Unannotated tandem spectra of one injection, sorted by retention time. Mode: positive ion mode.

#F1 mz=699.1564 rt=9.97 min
696.4681 100
696.1321 98
247.8307 70
233.1763 45
696.8043 44
697.1362 44
697.4865 37
438.2845 34
186.1227 34
99.0796 31
467.3102 30
525.3469 30
305.8705 29
101.0960 29
351.2225 29
115.0728 27
409.7711 27
157.1102 26
496.3283 26
554.3699 26
267.1767 25
583.3972 25
409.2749 25
117.0905 22
273.1899 19
302.2096 19
641.4357 19
679.4651 18

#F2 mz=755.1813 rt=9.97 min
755.1837 100
735.4965 9
720.8118 7
751.1752 6
706.4861 5
753.5031 5
621.4202 4
117.0890 4
752.5172 4
175.1282 4
447.2995 4
665.7796 3
753.2124 3
728.5326 3
597.3911 3
115.0779 3
143.0977 3
246.2106 3
751.5198 3
753.1829 3
737.5082 3
115.0499 3
325.2098 2
586.5120 2

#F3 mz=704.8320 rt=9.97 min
701.4769 100
206.1387 87
702.1418 81
701.8120 77
175.1330 75
496.3250 75
621.4096 74
554.3732 72
564.3821 68
702.4792 61
505.3316 51
447.2903 51
679.4627 50
117.0908 47
215.1486 47
99.0786 45
429.2896 45
267.1729 43
235.1576 42
286.8594 41
389.2410 38
364.2479 37
701.1477 37

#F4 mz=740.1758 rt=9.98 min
740.1666 100
736.1629 87
736.5035 80
736.8375 51
721.4900 41
720.8330 38
721.1631 30
737.5045 22
738.5054 19
721.8047 15
175.1356 14
233.1729 12
735.8221 12
738.0242 11
706.1340 11
696.9702 10
737.1635 10
177.1222 9
295.1484 9
419.2651 9
291.1796 9
619.4031 9
706.8102 9
721.0845 9
677.4648 9
687.8121 8
696.6921 8

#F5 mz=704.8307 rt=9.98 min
704.8375 100
701.4807 80
157.1237 63
175.1326 54
117.0884 53
702.4747 50
701.8134 48
305.8729 47
679.4579 46
702.1388 45
563.3795 45
186.1225 43
108.0856 39
115.0735 38
325.2180 36
680.4519 33
206.1406 33
99.0809 32
379.2360 32
291.2139 31
101.0923 30
233.1736 30
267.1766 30
244.1699 29
438.2859 29
81.0301 28
496.3213 28
554.3745 27

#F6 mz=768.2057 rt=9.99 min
764.5144 100
768.2142 97
765.1942 85
765.5309 60
764.8557 52
233.1746 52
765.8401 51
764.1738 51
371.2410 50
505.3408 43
553.3624 35
562.3650 34
166.1309 33
754.8774 32
243.1587 28
117.0900 27
496.8344 27
87.0345 27
637.4200 27
593.3866 25
766.5927 24
447.3004 23
742.7668 23
763.6771 23
490.3079 22

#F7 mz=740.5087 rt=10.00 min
740.5057 100
720.8263 29
736.5091 29
721.1586 27
736.8387 20
721.8257 14
737.4948 13
186.1226 11
738.5198 11
721.4877 11
738.8497 10
687.1384 10
736.1767 9
706.4789 9
737.1815 8
706.1503 8
175.1394 7
563.3818 7
738.1913 7
81.0670 6
505.3370 6
737.3985 6
738.4661 6
118.0852 6
736.7685 6
722.1647 5
195.8009 5
445.2779 5

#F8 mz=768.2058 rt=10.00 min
768.2101 100
764.8432 94
764.5164 45
765.1833 45
477.3136 31
554.3597 29
186.1193 27
721.1561 26
706.4806 26
380.7392 24
467.3167 23
603.4047 23
721.8276 23
765.5328 22
117.0934 21
505.3174 21
766.5381 21
87.0430 20
482.3127 20
175.1302 19
383.2503 19
754.5067 19
706.1664 18
723.2795 18

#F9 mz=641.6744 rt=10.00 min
641.6788 100
638.1087 14
80.9468 11
217.1052 10
304.1901 9
163.0076 9
445.3005 9
395.2536 8
89.0598 8
503.6542 8
606.8898 8
638.9392 8
333.2615 8
413.2467 8
424.2696 8
579.8472 8
612.4476 8
339.2493 7
415.9377 7
457.1831 7
371.2362 7
548.3882 7
103.0480 7
177.0656 7
257.8289 7
602.9990 7
630.1803 7
549.2802 6

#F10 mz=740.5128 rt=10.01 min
740.5070 100
721.1656 25
736.5037 23
738.1863 19
721.8238 17
738.5056 17
721.4966 16
720.8170 15
737.4959 12
215.1512 11
736.8331 11
738.8438 10
737.1575 9
117.0902 8
108.0868 8
175.1317 7
186.1253 7
722.1564 6
305.8748 6
344.9009 6
115.0748 6
705.4878 6
233.1781 5
670.5993 5
683.9859 5
693.4132 5
713.9587 5
563.3726 5

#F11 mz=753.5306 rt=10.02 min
750.1738 100
750.8484 67
750.5109 47
753.5206 39
175.1317 33
749.8488 32
751.1796 29
296.8629 25
751.8829 25
186.1233 23
389.2557 23
751.5055 22
293.2000 21
89.0614 20
620.4091 20
286.8572 19
721.4871 19
751.8455 19
735.5021 18
291.2170 17
540.8384 17
225.1481 17
157.1033 16
208.1365 16
355.2363 16
623.4346 16

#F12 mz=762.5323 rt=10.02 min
101.0691 100
706.1587 87
706.8153 57
707.1462 56
706.4865 50
759.5430 30
707.4806 26
475.3062 22
117.0875 21
262.8377 19
533.3481 18
759.8428 17
760.4958 17
235.1585 17
417.2693 16
760.8202 16
87.0431 16
292.1848 16
705.8129 16
720.8229 15
480.3184 14
737.4984 14
101.0899 13
99.0785 13
173.0816 13
230.1524 13
281.8599 12
340.2290 12

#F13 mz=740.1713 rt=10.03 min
740.1705 100
721.1560 23
736.5037 22
721.5027 15
720.8339 15
736.1656 12
738.5088 12
117.0881 12
267.1773 8
735.8362 8
157.1191 8
736.8430 7
737.4848 6
99.0799 5
215.1391 4
735.4935 4
301.2012 4
733.1746 4
247.8280 4
233.1763 4
737.1577 4
706.8287 4
447.2927 4
233.1387 4
243.1603 4
272.1765 3
302.2091 3
721.8333 3

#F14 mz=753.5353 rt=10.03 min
753.5312 100
750.1720 78
750.8395 76
750.5033 59
749.8391 43
621.4224 33
706.4879 32
749.5076 30
563.3802 29
751.4298 29
751.1763 26
101.0948 25
117.0903 24
206.1410 24
354.9081 24
466.2981 23
482.8185 23
157.1180 21
438.2882 21
706.1827 21
456.3263 20
737.4946 20
282.1826 19
736.1566 19
313.2105 18
711.4807 17

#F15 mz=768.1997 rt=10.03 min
764.5152 100
764.8569 71
765.5185 46
765.2018 42
765.6036 23
389.2531 23
765.7614 23
475.3038 22
764.1786 21
405.2382 21
447.2809 18
101.0956 17
186.1290 17
101.0686 17
301.2000 16
737.4979 15
764.6009 15
496.3372 15
640.9370 15
720.8219 15
229.1633 15
591.8845 15
730.1254 15
253.1634 14
718.4774 14
424.2805 14

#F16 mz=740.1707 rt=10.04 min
740.1725 100
720.8230 14
736.1682 12
721.4987 11
117.0908 10
736.4988 10
721.1585 8
738.5148 7
273.1844 7
736.8242 6
706.8190 6
99.0793 6
685.4412 5
157.1237 5
175.1324 5
233.1736 5
301.1952 5
467.3109 5
563.3782 5
721.8212 4
738.1786 4
217.1644 4
706.1472 3
737.8661 3
183.0794 3
408.2615 3
561.3727 3
380.2500 3

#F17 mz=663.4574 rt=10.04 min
663.4501 100
495.2637 59
551.3239 39
496.2684 28
608.3918 23
439.1996 21
552.3330 20
607.4032 19
327.0770 16
383.1408 10
328.0736 9
271.8402 9
661.4618 9
467.8170 7
553.3470 7
344.2128 6
649.0442 6
323.1292 6
251.0447 6
517.8434 6
99.0785 6
608.3291 6
609.4083 6
625.5970 6
271.1456 5
137.0553 5
205.0056 5
262.9890 5

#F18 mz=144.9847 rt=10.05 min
121.9650 100
131.9606 58
144.9813 34
133.9595 4
123.9640 3

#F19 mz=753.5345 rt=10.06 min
753.5255 100
750.5042 89
749.8464 72
749.5151 58
750.1791 42
101.0904 34
751.4952 30
750.8391 27
424.2804 24
739.5213 23
315.8721 22
680.4651 22
339.9034 21
686.4398 19
621.4139 18
302.2077 18
710.9761 17
211.1009 17
607.3828 16
749.1959 16
233.1764 16
429.2815 16
627.4124 16
328.2819 16
438.2865 15

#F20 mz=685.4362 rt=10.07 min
685.4358 100
682.9954 1

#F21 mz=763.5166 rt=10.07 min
101.0695 100
706.1485 70
706.4849 41
706.8137 34
707.1530 15
505.3377 13
740.1587 11
707.4796 10
117.0908 10
737.4985 9
317.2104 8
759.8380 8
740.8258 8
417.2542 8
760.5068 8
533.3427 7
554.8687 7
496.8390 7
503.3155 7
562.8736 7
475.8146 6
495.2757 6
707.3136 6
517.3482 6
721.4815 6
760.5469 6
740.5104 6
305.8700 6

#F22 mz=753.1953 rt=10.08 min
749.8385 100
750.8401 72
749.5162 53
750.1733 52
750.5107 48
402.2641 27
505.3278 26
117.0903 23
619.4005 22
751.1618 20
706.1514 19
301.2018 18
477.3061 18
664.4592 18
318.1962 17
467.3058 17
115.0741 16
706.0298 16
744.7498 16
215.1623 15
734.7200 14

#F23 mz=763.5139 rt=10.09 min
101.0694 100
706.4799 62
706.8192 46
706.1503 38
707.1425 15
740.4956 13
740.8391 13
253.1586 13
233.1763 12
760.5154 11
759.8454 11
763.5244 11
175.1274 10
740.1621 10
496.3272 8
505.3321 8
741.1686 8
736.4753 8
311.2033 7
417.2625 7
255.1599 7
306.2054 7
389.2501 7
159.1415 7
421.9507 7
482.8191 7
102.0699 6
475.3047 6

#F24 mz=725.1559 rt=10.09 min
685.4368 100
686.4379 49
721.4929 23
725.1567 18
721.8303 17
721.1649 16
687.4382 10
706.1519 7
706.4855 6
663.4528 6
495.2646 6
706.8122 5
551.3276 5
664.4594 4
722.1564 4
439.2011 4
607.3832 3
722.4804 3

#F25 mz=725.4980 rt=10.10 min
685.4369 100
686.4422 47
725.4956 32
721.8257 15
706.4865 14
687.4444 13
706.1475 9
722.1614 9
663.4514 8
721.4968 8
707.1481 5
723.5087 4
706.8160 4
495.2693 4

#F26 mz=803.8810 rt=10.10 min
803.8795 100
802.2344 13
685.4318 13
706.4778 8
795.5463 8
140.0774 7
393.2676 6
706.1742 6
755.5008 6
801.9020 6
641.9626 6
800.5504 6
765.1255 6
801.0471 6
769.8665 5
254.1762 5
759.2010 5
603.4155 5
384.2659 4
581.2814 4
505.3337 4
664.3333 4
132.9489 4
480.6674 4
267.1813 4
732.8177 4
799.3025 4
800.2130 4

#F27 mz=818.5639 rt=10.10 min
818.5543 100
816.8950 9
816.6044 6
583.3946 6
305.8784 5
550.0737 5
496.3212 5
815.3152 5
796.5880 4
732.5461 4
769.5290 4
783.1615 3
798.7275 3
521.3302 3
365.2273 3
469.3168 3
613.3715 3
654.4399 3
349.9049 3
364.2428 3
482.3123 3
520.6743 3
585.3834 3
685.4172 3

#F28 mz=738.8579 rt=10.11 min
738.8539 100
735.8300 66
736.5042 55
735.4921 54
736.1585 52
720.8331 51
706.4793 48
721.4912 43
389.2575 42
489.3191 41
233.1815 38
721.1638 36
215.1457 35
267.1743 35
679.4520 34
175.1322 34
115.0737 32
576.3834 31
736.8367 31
665.4325 30
262.8341 29
393.2432 29
607.3884 29

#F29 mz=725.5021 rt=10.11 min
685.4354 100
725.4938 78
686.4415 30
721.8274 25
706.4807 25
706.1526 19
721.4916 16
663.4479 12
723.5098 9
722.1600 7
117.0931 6
722.4795 6
687.4410 6
608.3906 6
706.8113 6
707.1590 5
551.3300 5
723.1767 4
721.9689 4
118.0886 4
677.4456 4
108.0874 4
302.2000 4
723.3906 4
175.1367 4
214.1351 3
721.1488 3
723.8464 3

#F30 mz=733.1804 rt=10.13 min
730.1561 100
730.4913 88
731.1647 85
730.8204 82
706.8162 76
117.0907 72
731.5040 59
99.0799 48
505.3351 41
706.4822 41
175.1337 39
460.2970 38
525.3561 38
81.0292 36
689.2058 34
547.3649 34
247.8305 33
305.8710 32
248.1675 31
281.8572 31
438.7896 30
607.3871 30
301.2008 30
466.3087 30
267.1814 29
339.9036 29
729.8195 28
304.2069 27

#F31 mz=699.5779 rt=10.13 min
699.5759 100
409.2648 15
496.3265 12
409.7731 12
305.8759 11
247.8295 9
447.2889 9
302.2081 9
273.1840 9
380.2420 8
267.1807 8
117.0926 7
389.2484 7
679.4677 7
438.2873 6
525.3447 6
351.2264 6
215.1440 6
467.3065 5
505.3249 5
380.7457 5
466.2975 5
438.7907 5
554.3697 5
331.2115 4
525.8314 4
429.2770 4
342.2243 4

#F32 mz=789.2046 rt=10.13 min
789.2054 100
785.2048 15
784.8732 10
786.2150 9
740.5094 8
785.8758 8
754.8582 7
101.0966 7
769.5260 7
787.2470 7
735.4972 6
785.5607 6
755.1806 6
81.0279 6
124.0837 5
740.1687 5
787.2139 5
533.3430 5
569.8651 5
732.5544 5
769.8642 5
770.5341 5
260.0165 5
292.6898 5
230.1611 5
335.2224 5
509.3487 5
717.5031 5

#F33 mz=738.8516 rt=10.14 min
738.8535 100
736.5057 82
736.1591 70
735.8293 60
108.0806 54
621.4144 51
735.5471 50
720.7878 48
267.8472 48
81.0296 44
117.0881 44
554.3747 43
735.4916 41
719.4778 39
583.3904 37
447.2938 35
734.5826 34
101.0571 33
525.3621 33
681.4522 33
721.0347 33

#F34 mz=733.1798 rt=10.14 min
730.1631 100
730.8261 93
730.4899 68
489.3232 58
380.2456 52
431.2785 50
460.2970 48
496.3321 45
679.4613 43
373.2332 39
729.4829 37
409.2629 35
706.5187 34
518.8557 33
175.1308 32
706.4812 32
447.2892 30
467.3042 30
583.8970 30
438.2922 29
505.3317 29
549.3360 29
731.0259 29
331.2101 29
731.4907 28
267.1756 27
664.9319 27
729.8191 27

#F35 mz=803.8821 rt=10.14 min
803.8777 100
802.2202 9
755.5186 8
801.8944 6
800.6534 6
799.5249 5
117.0901 5
157.1186 5
801.6172 4
518.3494 4
800.8807 4
754.8323 4
215.1517 4
798.2573 4
800.0234 4
447.2860 4
419.2473 4
735.0915 4
505.3329 4
740.8292 4
802.0900 4
800.5789 3
801.7946 3
175.1232 3
269.1649 3
339.8847 3
533.3505 3
584.3785 3

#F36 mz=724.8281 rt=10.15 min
724.8268 100
685.4413 45
721.4969 40
706.1491 17
686.4427 15
706.4883 14
721.1663 14
721.8230 13
706.8215 11
255.1609 9
663.4477 9
722.1724 9
720.8227 8
496.8329 7
707.1465 6
117.0911 6
622.4248 6
329.1927 5
722.5035 5
489.3216 5
679.4546 5
607.3887 5
720.9993 5
722.8284 4
652.0908 4

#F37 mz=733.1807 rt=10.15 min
730.4904 100
730.1568 84
730.8186 70
706.8192 67
282.1864 62
117.0900 61
175.1332 54
99.0793 52
525.3455 46
731.1472 40
731.4956 40
157.1236 39
301.1937 39
496.8318 39
262.8434 38
115.0748 37
243.1619 37
286.8577 36
460.3050 36
447.3012 35
721.4835 34
729.8079 34
101.0941 33
215.1477 32
233.1756 32
186.1223 31
545.3684 31
431.2800 30

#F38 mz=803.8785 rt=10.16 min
803.8810 100
801.9282 6
754.8471 6
801.8897 6
801.6460 5
801.5613 5
117.0910 4
605.4122 4
740.4963 4
802.2217 4
186.1295 3
801.3452 3
253.1679 3
159.1216 3
584.9064 3
800.1796 3
267.8355 3
569.4218 3
798.5638 3
800.5249 3
707.1343 3
740.1679 3
799.0229 3
702.4403 3
787.4774 3
194.0856 3
737.5040 3
802.1122 3

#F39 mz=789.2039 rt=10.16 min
789.2043 100
787.5264 10
124.0881 8
786.0730 8
786.5639 7
395.7650 5
524.3324 5
706.4611 5
99.0792 5
495.8149 4
782.2154 4
551.8724 4
447.2894 4
503.3129 4
785.5535 4
344.2440 3
740.0592 3
659.8622 3
734.8354 3
769.5253 3
298.1328 3
785.0456 3
785.2163 3
264.1924 3
286.2068 3
730.4786 3
786.9430 3
179.0646 3

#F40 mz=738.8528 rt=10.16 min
738.8549 100
735.8378 87
735.5028 71
736.4840 63
389.2478 55
679.4627 51
723.4795 48
244.1650 47
286.8482 46
724.4829 43
325.2246 42
736.1766 42
525.3469 36
733.1793 36
234.1850 35
408.2671 34
554.3720 34
603.4460 34
720.8258 34
117.0884 33
677.7135 32
331.2151 31
467.3123 31
621.4208 31
736.2774 30

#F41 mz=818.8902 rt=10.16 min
818.8951 100
816.9094 10
817.2385 9
769.5211 6
117.0915 6
287.2146 5
783.5189 5
313.1994 4
246.9247 4
754.0388 4
760.5189 4
543.3477 4
789.5164 4
816.2205 4
788.8545 4
540.3584 4
740.8521 4
81.0253 4
635.4228 4
815.5281 4
449.2958 3
740.5168 3
755.5059 3
770.1957 3
429.2873 3
724.8315 3
783.1871 3
769.8324 3

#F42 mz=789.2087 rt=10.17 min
789.2036 100
787.2193 8
787.5468 8
769.8699 5
740.5010 5
740.1718 4
787.2641 4
785.5178 4
785.2133 3
627.4172 3
785.5801 3
244.1623 3
465.9889 2
737.5143 2
137.1057 2
786.5861 2
787.4066 2
787.4622 2
401.9359 2
483.3659 2
730.5013 2
124.0890 2
350.9097 2
243.1674 2

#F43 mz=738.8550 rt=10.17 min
735.5049 100
738.8586 58
339.8981 53
735.1608 46
563.3711 38
679.4625 34
175.1416 33
561.3597 30
736.5213 29
340.2322 29
732.8442 29
735.1311 29
736.8400 28
438.7815 26
489.3230 25
518.3381 24
736.7309 24
351.2355 22
622.4031 22
496.3306 22
117.0886 21
640.4113 21
736.1365 21
505.3402 21

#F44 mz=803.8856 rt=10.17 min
803.8817 100
802.2294 11
99.0790 8
801.6382 5
706.4997 5
467.3126 4
725.4986 4
584.3756 4
87.0391 4
706.1270 3
372.2888 3
447.2852 3
516.3376 3
489.8258 3
150.0969 3
555.3563 3
551.0137 3
755.5290 3
480.8331 3
735.1274 3
800.5049 3
446.7862 3
717.0115 3
786.3766 3
699.9707 3

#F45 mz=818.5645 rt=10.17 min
818.5557 100
816.9087 13
706.4904 5
789.8581 5
101.0962 5
390.2024 5
744.2792 5
603.4086 5
774.1963 5
816.5634 5
526.3333 4
814.4419 4
424.7766 4
803.6032 4
740.1504 4
740.1827 4
740.5078 4
814.5381 4
525.8360 4
740.8433 4
679.1707 4
764.1813 4
229.1203 3
713.9741 3
761.2029 3
803.9241 3

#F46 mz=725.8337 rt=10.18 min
725.8325 100
685.4374 14
724.1784 6
686.4427 6
117.0906 5
175.1338 5
706.4763 4
325.2252 4
723.4971 4
723.8428 4
722.1628 4
108.0848 3
447.2928 3
724.2502 3
621.4109 3
706.1470 3
302.2065 3
409.2833 3
706.8132 3
99.0787 3
345.2346 2
159.1363 2
233.1781 2
438.2925 2
679.4655 2
724.0189 2
389.2528 2
707.4879 2

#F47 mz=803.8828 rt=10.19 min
803.8807 100
802.2274 7
781.5378 5
789.2066 4
795.5364 3
800.5721 3
755.1927 3
787.3745 3
467.3016 3
776.2905 3
467.3349 3
750.1516 3
256.1622 3
542.3502 2
749.4689 2
800.3206 2
643.4610 2

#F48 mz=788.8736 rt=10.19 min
788.8753 100
785.5576 8
784.8604 7
786.5349 7
495.8312 7
787.2204 7
784.5484 6
787.0390 5
124.0864 5
740.5026 5
734.0678 5
709.4942 5
784.0416 4
431.2693 4
477.3918 4
373.2180 4
603.4099 4
772.8188 4
306.7379 4
754.8289 4
737.5046 3
741.7111 3
291.8656 3
336.7240 3
524.9380 3
679.4750 3
732.0339 3
772.5964 3

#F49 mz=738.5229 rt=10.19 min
735.5043 100
738.5131 94
736.1631 74
735.8278 68
273.1895 63
389.2606 58
621.4167 47
737.0015 44
505.3419 41
563.3720 41
736.5036 41
736.8522 41
679.4633 40
736.7031 39
380.2431 39
157.1239 38
460.8012 38
735.0097 37
576.8852 36
99.0769 35
621.3976 34
439.2945 33
244.1654 32
398.2728 32
215.1577 31
670.4489 31
350.8977 30

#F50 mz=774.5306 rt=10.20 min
774.5292 100
772.5309 17
770.5035 10
771.1816 9
754.8596 9
771.5214 9
754.8220 9
721.1825 8
87.0453 7
770.1859 7
117.0879 7
761.5164 6
364.3232 6
305.8737 6
454.9682 6
767.5150 6
721.4993 5
771.0551 5
188.1505 5
249.1102 5
755.8662 5
769.8947 5
770.5700 5
725.1568 5
737.7697 5
685.3726 5
770.8987 5
237.1518 4

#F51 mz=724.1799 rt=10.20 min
721.1584 100
721.4987 73
685.4282 71
447.2920 37
117.0884 34
721.8287 28
686.4456 24
299.1677 24
720.8265 23
553.3563 21
495.2587 20
679.4504 20
175.1304 19
448.2991 16
592.5090 16
706.1431 16
438.2880 16
720.0320 16
273.1802 15
496.8266 15
706.4613 15
